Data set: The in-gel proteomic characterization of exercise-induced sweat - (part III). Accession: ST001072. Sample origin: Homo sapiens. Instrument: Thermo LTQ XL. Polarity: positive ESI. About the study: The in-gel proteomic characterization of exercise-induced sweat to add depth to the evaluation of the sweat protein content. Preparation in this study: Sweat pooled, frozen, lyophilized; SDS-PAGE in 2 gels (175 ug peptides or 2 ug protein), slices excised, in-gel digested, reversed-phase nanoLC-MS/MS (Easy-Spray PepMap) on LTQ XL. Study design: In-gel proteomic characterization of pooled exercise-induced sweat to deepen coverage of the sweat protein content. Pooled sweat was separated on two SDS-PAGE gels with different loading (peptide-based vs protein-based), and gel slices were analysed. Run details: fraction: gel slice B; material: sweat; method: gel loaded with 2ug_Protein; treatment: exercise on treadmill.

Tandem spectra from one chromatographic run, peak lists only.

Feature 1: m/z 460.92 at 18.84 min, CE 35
325.02 11
346.11 17
346.97 26
366.88 49
419.94 14
424.76 20
437.65 10
440.80 12
442.64 100
443.32 48
444.19 21
445.39 12
451.49 12
452.59 18

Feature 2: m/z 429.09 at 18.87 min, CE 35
314.79 2
318.89 5
341.02 100
358.03 4
358.77 8
410.88 7

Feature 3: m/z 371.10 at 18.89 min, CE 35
129.00 3
147.03 4
276.88 2
282.11 3
283.13 3
352.92 12
355.12 100

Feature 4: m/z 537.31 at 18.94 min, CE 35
381.36 20
401.00 2
422.94 8
423.80 3
442.93 7
443.96 2
476.28 2
477.33 43
495.81 3
502.30 2
518.65 10
519.29 100
520.24 7
528.05 3

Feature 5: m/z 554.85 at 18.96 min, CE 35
439.95 18
441.02 47
459.99 15
461.07 44
478.04 26
478.96 10
494.40 35
512.92 14
536.15 58
537.06 100
538.05 22
544.71 11
545.75 25
546.61 14

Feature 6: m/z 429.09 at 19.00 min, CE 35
318.90 5
341.11 100
358.65 8
410.48 4
411.10 4

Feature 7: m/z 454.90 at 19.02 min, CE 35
341.09 27
358.87 10
360.15 9
360.97 33
410.99 12
413.88 12
419.02 25
436.30 38
436.96 100
438.00 20
439.57 11
445.57 16
446.23 9
454.87 12

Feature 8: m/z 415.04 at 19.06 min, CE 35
300.91 10
321.05 4
326.94 100
344.79 9
373.89 4
396.86 10
397.95 3
399.10 4

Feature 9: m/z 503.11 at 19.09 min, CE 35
221.14 7
264.97 4
281.10 100
298.79 5
341.13 11
388.81 8
408.89 10
410.07 3
414.98 25
461.80 3
484.58 14
485.33 4
493.92 4
494.70 3

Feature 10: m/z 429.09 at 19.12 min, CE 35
315.07 2
319.00 4
334.93 3
341.05 100
357.82 2
358.71 10
410.76 10

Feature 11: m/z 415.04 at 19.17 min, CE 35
300.91 9
320.90 4
327.01 100
344.74 8
373.81 2
396.72 12
397.62 2
399.03 3

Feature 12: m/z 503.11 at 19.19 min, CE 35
221.15 6
265.04 6
281.10 100
298.23 5
299.00 3
341.06 10
389.07 5
408.99 11
415.05 24
462.01 4
466.71 3
484.26 3
485.01 21
486.02 4

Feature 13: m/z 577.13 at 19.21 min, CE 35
221.07 12
281.12 20
355.06 21
455.27 21
462.99 17
482.97 21
513.36 41
514.31 34
535.70 10
558.26 16
559.04 54
559.94 13
567.42 100
568.15 50

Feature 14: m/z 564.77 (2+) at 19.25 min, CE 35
246.29 15
354.13 15
449.85 12
483.06 26
513.36 100
545.47 12
546.32 15
547.12 46
555.78 19
598.24 15
628.44 91
814.61 25
865.43 14
885.59 13

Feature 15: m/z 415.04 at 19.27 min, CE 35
301.03 7
320.93 4
326.94 100
328.96 2
344.65 9
373.90 4
396.77 16
397.88 3
399.18 7

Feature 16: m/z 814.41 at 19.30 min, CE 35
496.41 3
513.37 100
628.60 4
699.71 2
796.03 5
797.06 8

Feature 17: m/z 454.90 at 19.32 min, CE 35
318.94 19
336.15 13
340.57 11
341.18 12
360.92 43
413.81 18
419.07 16
435.21 13
436.29 48
437.00 100
437.88 23
446.19 31
446.79 14
454.98 12

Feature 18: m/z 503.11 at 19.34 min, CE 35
221.10 6
265.10 4
281.12 100
298.86 8
341.03 18
389.18 6
409.06 11
415.12 20
461.84 4
467.21 3
482.99 3
484.35 13
485.11 20
486.01 8

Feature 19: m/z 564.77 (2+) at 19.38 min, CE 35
246.28 20
297.13 10
353.99 10
483.06 23
513.39 100
545.76 22
546.89 37
547.68 13
598.21 22
628.44 89
757.48 10
814.49 23
865.23 14
885.45 11

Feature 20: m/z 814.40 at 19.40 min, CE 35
311.02 3
496.45 4
513.35 100
628.68 3
699.88 2
754.56 3
772.45 2
776.03 2
795.72 6
796.54 5
797.57 4

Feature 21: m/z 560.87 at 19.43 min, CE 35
424.97 13
446.05 23
446.92 38
467.01 49
500.25 26
516.77 11
517.54 17
519.71 11
541.80 25
542.62 100
543.41 33
544.11 16
551.52 22
552.38 15

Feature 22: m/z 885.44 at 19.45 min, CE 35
301.14 3
496.41 3
513.45 100
725.74 2
770.49 2
840.60 2
842.40 3
850.71 3
851.68 3
867.16 8
867.84 5

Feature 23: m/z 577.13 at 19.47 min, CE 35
220.94 34
355.16 26
462.59 27
463.24 23
482.97 21
488.97 16
513.40 22
514.48 14
516.59 14
518.39 14
540.85 13
558.22 19
559.14 68
567.58 100

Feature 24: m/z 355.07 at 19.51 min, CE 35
266.97 100
284.98 12
336.73 3
339.14 4

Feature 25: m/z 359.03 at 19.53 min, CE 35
175.20 3
264.97 4
268.02 5
269.02 12
269.99 18
271.07 10
287.12 3
287.97 4
289.08 2
318.06 2
326.98 8
340.93 100
341.88 4
343.03 4

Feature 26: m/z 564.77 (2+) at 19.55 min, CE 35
246.20 22
449.89 15
483.29 24
513.33 93
545.97 44
546.84 51
547.52 22
555.68 19
598.26 21
628.37 100
629.32 19
757.42 17
814.55 22
865.38 18

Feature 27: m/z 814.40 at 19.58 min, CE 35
513.31 100
588.55 2
628.55 4
699.99 5
754.35 3
795.52 4
796.33 7
797.15 4

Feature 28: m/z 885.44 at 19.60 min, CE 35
496.45 4
513.36 100
537.96 3
546.08 2
628.51 2
730.36 3
749.93 2
770.73 6
790.85 2
801.73 2
811.14 3
820.65 3
866.67 14
868.05 18

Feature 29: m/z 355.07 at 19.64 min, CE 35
266.99 100
284.91 14
337.06 2
338.91 4

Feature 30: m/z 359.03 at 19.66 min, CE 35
265.08 6
267.95 4
269.04 13
269.95 22
270.93 9
285.01 2
287.00 2
288.00 2
327.04 10
341.00 100
342.06 6
343.10 3
358.97 3

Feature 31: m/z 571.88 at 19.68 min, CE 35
383.04 11
458.27 28
459.02 100
478.97 32
512.81 16
531.05 12
536.98 32
540.71 12
549.39 11
553.15 12
554.07 34
554.82 98
556.16 11
561.35 13

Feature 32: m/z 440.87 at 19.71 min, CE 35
158.88 12
327.05 23
327.99 25
346.33 9
347.16 16
399.14 8
400.10 11
400.97 20
405.84 15
406.96 8
422.88 39
423.81 100
424.69 50
433.50 9

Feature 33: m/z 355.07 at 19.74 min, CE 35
266.98 100
284.93 14
337.03 3
339.08 3

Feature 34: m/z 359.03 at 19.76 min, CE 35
268.09 5
269.01 10
270.05 31
271.08 8
286.10 3
287.96 3
322.56 3
323.18 3
326.99 10
340.96 100
342.09 5
344.83 3
349.94 3
358.90 6

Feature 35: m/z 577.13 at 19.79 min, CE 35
221.11 48
281.09 44
355.17 66
415.23 39
462.89 72
482.90 33
513.39 29
514.46 36
536.21 27
558.16 32
558.88 93
559.85 59
567.71 100
568.64 24

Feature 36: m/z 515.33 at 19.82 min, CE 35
175.13 50
214.12 14
242.24 34
257.08 46
274.20 14
401.19 14
420.89 47
473.72 19
480.27 29
481.32 45
496.52 36
497.24 91
498.37 100
506.12 13

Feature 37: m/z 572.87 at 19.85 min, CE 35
382.50 10
383.23 8
457.79 20
459.05 100
477.98 14
478.95 35
501.12 11
512.92 13
537.10 11
554.07 45
554.93 86
555.82 25
563.16 15
563.78 8

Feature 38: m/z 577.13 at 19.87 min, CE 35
221.10 47
281.21 38
355.09 68
415.19 39
462.68 57
482.97 62
513.44 42
514.48 37
558.46 100
559.29 96
560.09 43
567.05 77
567.81 44
568.48 26

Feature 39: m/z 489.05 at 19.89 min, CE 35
374.99 6
394.96 4
400.98 100
417.03 3
418.37 5
439.81 4
445.17 4
453.16 4
468.93 7
470.00 3
470.71 34
471.57 10
472.29 5
479.74 3

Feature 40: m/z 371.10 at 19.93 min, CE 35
129.03 3
146.98 3
259.02 3
281.44 2
282.20 3
283.05 2
352.87 18
354.50 8
355.20 100

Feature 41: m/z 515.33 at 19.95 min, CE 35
175.09 53
225.19 12
242.05 33
257.16 26
274.22 16
341.26 13
400.91 15
420.88 15
480.35 34
481.44 37
496.21 21
497.14 88
498.36 100
507.22 17

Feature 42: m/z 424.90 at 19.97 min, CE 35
158.92 64
310.87 9
329.93 17
330.93 51
348.77 6
379.18 6
382.35 9
384.15 9
390.19 7
406.11 45
406.95 100
407.85 18
415.38 21
416.18 9

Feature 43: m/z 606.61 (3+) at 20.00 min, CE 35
430.11 6
491.97 10
512.80 11
537.48 8
546.72 7
569.89 10
573.06 13
587.99 25
588.94 26
590.18 11
594.97 27
597.03 11
686.12 100
766.13 7

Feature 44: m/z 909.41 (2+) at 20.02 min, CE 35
298.25 41
628.40 49
685.87 100
727.39 38
760.30 73
766.53 37
815.43 40
836.63 69
891.90 74
892.65 75
901.12 60
1074.00 89
1145.16 38
1371.48 80

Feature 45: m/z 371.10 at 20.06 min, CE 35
128.97 3
147.13 2
257.05 2
258.42 2
259.23 2
276.95 3
282.06 2
283.03 3
352.87 15
353.76 3
355.00 100

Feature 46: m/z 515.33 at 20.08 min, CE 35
175.04 42
225.00 14
242.02 27
257.12 34
341.18 18
367.37 15
401.14 16
420.92 18
478.93 11
480.33 39
481.50 50
496.27 23
497.13 52
498.24 100

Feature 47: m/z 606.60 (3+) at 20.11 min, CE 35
430.17 6
492.06 10
492.80 9
510.89 8
537.55 16
544.87 9
570.57 7
573.46 9
588.23 17
589.16 33
590.17 9
594.45 8
595.07 35
686.14 100

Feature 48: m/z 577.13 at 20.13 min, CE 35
221.14 19
281.01 19
355.06 36
414.60 13
455.64 17
462.86 45
482.99 22
513.25 21
514.34 14
556.91 18
558.50 45
559.39 100
560.28 14
567.49 47

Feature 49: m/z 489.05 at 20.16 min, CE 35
375.01 4
394.96 5
400.97 100
442.90 2
444.69 2
453.06 3
468.59 3
469.30 5
470.65 22
471.51 14
472.28 3
479.50 4
488.83 2

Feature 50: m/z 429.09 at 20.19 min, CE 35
314.92 2
318.88 4
334.90 3
341.09 100
358.62 10
410.78 11

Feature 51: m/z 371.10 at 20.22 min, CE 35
129.01 2
146.96 4
259.12 3
281.13 2
282.17 2
283.17 3
329.97 2
352.34 5
353.01 17
354.51 12
355.12 100

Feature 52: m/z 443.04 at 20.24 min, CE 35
200.08 36
221.15 19
265.04 19
266.02 84
322.98 21
329.03 16
336.09 16
349.04 16
398.82 11
424.20 22
424.99 100
426.05 60
433.85 10
442.68 13

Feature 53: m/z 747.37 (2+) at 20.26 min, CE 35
288.10 100
632.95 62
633.80 72
639.49 27
640.25 59
685.23 30
715.86 30
729.00 88
729.79 96
730.65 56
732.42 82
733.73 80
738.77 25
986.99 29

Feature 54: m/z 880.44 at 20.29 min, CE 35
333.28 12
347.88 14
530.24 22
547.94 15
647.36 11
680.49 27
716.40 11
752.47 11
765.65 22
782.43 26
787.18 15
838.50 12
862.32 100
863.36 11

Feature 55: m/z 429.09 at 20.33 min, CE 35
319.05 4
335.04 2
341.02 100
357.65 3
358.64 11
410.27 2
410.95 8

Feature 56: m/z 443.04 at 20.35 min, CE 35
200.02 33
232.00 12
264.99 30
266.07 100
323.18 15
333.95 9
335.95 12
349.04 13
384.07 8
401.86 8
407.16 14
424.27 23
425.04 73
426.05 67

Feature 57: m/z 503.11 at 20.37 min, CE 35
221.20 9
265.05 4
281.03 100
298.13 3
298.85 6
340.99 5
388.79 6
408.90 7
415.07 30
443.18 4
461.94 3
483.01 14
484.90 24
486.06 6

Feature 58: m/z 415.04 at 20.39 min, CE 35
300.90 4
320.87 3
326.99 100
344.68 11
373.85 5
396.26 3
396.90 13
399.05 4

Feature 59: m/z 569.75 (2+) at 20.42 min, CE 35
388.40 22
455.00 32
455.89 19
475.07 19
508.98 25
509.80 18
515.25 21
550.90 63
551.70 95
552.55 65
560.98 100
588.42 29
717.50 24
818.45 35

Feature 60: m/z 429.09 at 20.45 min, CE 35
318.95 7
340.96 100
357.86 3
358.77 10
410.83 9

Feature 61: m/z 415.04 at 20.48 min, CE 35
301.04 5
320.77 5
326.97 100
344.70 10
396.95 13
397.92 2
399.16 4

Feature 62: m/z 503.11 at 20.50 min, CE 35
221.16 8
265.19 4
281.05 100
298.80 5
341.05 12
389.10 8
408.98 4
415.09 23
444.21 3
461.78 4
483.05 21
485.04 21
486.14 6
502.77 3

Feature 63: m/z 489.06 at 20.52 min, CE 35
374.96 5
394.96 8
401.07 100
418.08 3
425.13 2
431.92 3
447.78 3
452.93 3
454.00 3
469.02 10
470.20 7
470.96 33
471.97 12
480.01 4

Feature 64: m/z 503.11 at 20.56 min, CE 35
221.09 11
265.11 5
281.14 100
298.57 5
341.00 12
388.85 5
415.07 35
443.16 5
461.76 4
482.95 24
484.53 16
485.16 16
485.96 8
493.93 4

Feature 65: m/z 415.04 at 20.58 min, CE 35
300.98 7
320.91 4
326.99 100
344.12 3
344.73 10
373.95 3
395.73 2
396.88 16
398.07 3
399.13 5
414.72 3

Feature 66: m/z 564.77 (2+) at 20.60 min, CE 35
354.31 15
402.00 15
450.02 31
450.94 30
470.76 25
477.10 19
483.08 34
513.36 77
545.92 40
546.96 100
554.93 26
616.45 16
628.38 74
814.59 31

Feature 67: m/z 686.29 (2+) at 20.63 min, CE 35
429.12 21
537.64 23
571.88 34
573.05 26
606.53 39
615.42 100
667.71 47
668.47 65
677.50 59
852.48 54
1039.48 32
1082.74 26
1110.34 17
1226.59 18

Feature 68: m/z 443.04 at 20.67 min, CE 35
155.89 6
200.06 39
232.02 9
265.02 28
266.01 100
323.02 16
333.95 5
336.17 12
401.59 9
407.12 7
424.33 8
425.04 50
426.01 59
427.14 5

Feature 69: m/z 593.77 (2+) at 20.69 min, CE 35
243.19 21
403.19 14
472.71 73
474.45 13
478.86 24
479.99 13
534.37 15
575.03 24
576.03 55
584.33 13
621.46 29
784.48 40
944.51 100
945.56 41

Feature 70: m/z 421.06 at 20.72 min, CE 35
177.98 3
210.03 100
306.21 3
306.99 10
323.42 3
326.30 2
327.01 7
377.23 3
379.80 3
384.63 3
402.43 15
403.07 60
404.07 40
405.08 4

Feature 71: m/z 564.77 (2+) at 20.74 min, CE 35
449.81 21
451.10 26
471.10 16
476.17 19
513.39 100
528.89 19
545.83 32
546.67 76
547.36 26
554.97 25
555.75 26
598.31 25
628.40 62
814.42 31

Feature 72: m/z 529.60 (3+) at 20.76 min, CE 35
415.08 29
434.86 45
435.99 27
444.06 18
487.10 24
508.98 41
510.00 38
511.04 100
511.97 59
518.35 52
623.35 23
632.11 28
729.91 61
730.68 27

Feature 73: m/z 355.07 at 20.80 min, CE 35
267.00 100
284.96 14
337.03 3
339.06 5

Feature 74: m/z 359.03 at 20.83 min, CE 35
175.14 4
264.98 4
268.08 6
269.05 19
270.11 22
271.12 14
287.37 3
314.84 4
327.01 7
330.92 4
340.97 100
342.00 6
343.03 3
358.79 4

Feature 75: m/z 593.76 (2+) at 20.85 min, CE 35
243.11 24
355.07 25
403.31 16
472.71 56
473.35 19
478.86 29
556.56 15
574.49 15
575.19 30
576.09 69
621.48 46
784.46 35
944.50 100
945.55 25

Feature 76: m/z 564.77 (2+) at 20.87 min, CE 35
444.11 14
449.96 35
450.99 20
467.16 20
470.86 20
476.21 20
483.15 23
513.41 54
527.91 21
529.01 16
545.88 68
546.99 100
628.54 70
814.60 25

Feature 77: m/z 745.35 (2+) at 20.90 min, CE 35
589.02 25
600.35 22
630.24 28
630.93 73
639.61 66
696.86 25
709.06 54
710.39 27
714.43 35
726.94 100
727.69 82
728.57 60
736.70 28
915.59 28

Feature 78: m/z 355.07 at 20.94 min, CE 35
267.04 100
284.93 14
337.11 3
339.05 4

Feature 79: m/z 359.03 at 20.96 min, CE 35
175.17 5
264.83 4
268.11 8
269.00 16
270.02 18
271.06 10
287.97 3
324.29 3
327.00 7
340.38 10
341.07 100
342.15 4
343.07 4
358.92 4

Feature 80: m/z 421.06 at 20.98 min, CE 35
209.94 100
306.96 5
326.86 8
376.90 3
385.02 3
385.91 2
402.92 49
403.95 33
405.14 4

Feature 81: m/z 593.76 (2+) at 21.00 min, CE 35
243.27 20
473.03 100
557.10 17
558.10 20
574.56 29
575.55 71
576.30 39
584.19 25
585.35 17
621.39 39
784.45 28
785.53 20
944.36 76
945.30 42

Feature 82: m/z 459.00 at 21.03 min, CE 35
322.79 5
331.00 7
338.49 10
339.12 33
344.99 8
350.08 4
352.00 17
365.20 8
382.95 100
414.76 4
440.26 12
441.00 25
441.97 40
449.90 5

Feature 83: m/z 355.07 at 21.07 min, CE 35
267.03 100
269.05 2
285.01 13
336.96 4
339.01 4

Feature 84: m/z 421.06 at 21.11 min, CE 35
177.96 4
209.95 100
307.11 4
327.03 3
358.34 4
376.92 3
379.64 3
385.10 2
385.90 2
402.26 7
403.06 45
404.09 32
405.17 2
412.20 3

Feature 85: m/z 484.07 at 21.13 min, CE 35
258.11 15
323.22 15
349.11 12
369.95 30
374.69 13
376.99 20
389.98 21
393.11 36
425.11 27
442.87 17
465.37 15
465.99 100
467.00 78
474.79 11

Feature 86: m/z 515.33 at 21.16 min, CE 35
175.17 42
257.24 34
400.89 23
420.75 29
449.10 14
468.89 14
473.03 14
480.45 28
481.46 35
494.94 15
496.46 51
497.17 94
498.17 100
506.26 13

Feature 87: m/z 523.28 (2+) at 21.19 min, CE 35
238.16 8
379.70 18
405.63 17
408.87 10
414.37 100
423.23 39
429.06 11
503.02 10
505.24 54
506.02 14
514.52 10
590.36 13
758.62 19
845.47 13

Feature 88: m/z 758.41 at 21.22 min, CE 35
480.20 19
513.25 32
567.37 18
601.43 11
644.18 11
694.32 25
698.34 27
710.37 12
714.48 56
722.67 12
723.67 12
739.49 21
740.47 100
741.56 96

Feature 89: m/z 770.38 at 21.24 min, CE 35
255.12 27
272.31 20
489.79 30
591.50 18
655.91 54
726.52 100
728.80 18
733.75 31
738.97 21
740.21 27
750.82 17
752.00 86
752.69 72
753.47 35

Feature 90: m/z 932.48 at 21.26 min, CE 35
480.33 8
539.53 13
723.61 9
740.47 13
741.52 26
758.56 20
827.51 9
884.50 11
888.44 33
896.59 16
897.44 8
902.63 57
914.49 100
915.59 36

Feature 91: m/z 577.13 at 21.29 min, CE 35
221.14 20
281.05 27
355.06 37
414.90 21
463.06 61
483.17 11
539.00 12
540.84 33
541.97 15
557.09 32
558.81 100
559.85 28
567.53 39
568.43 22
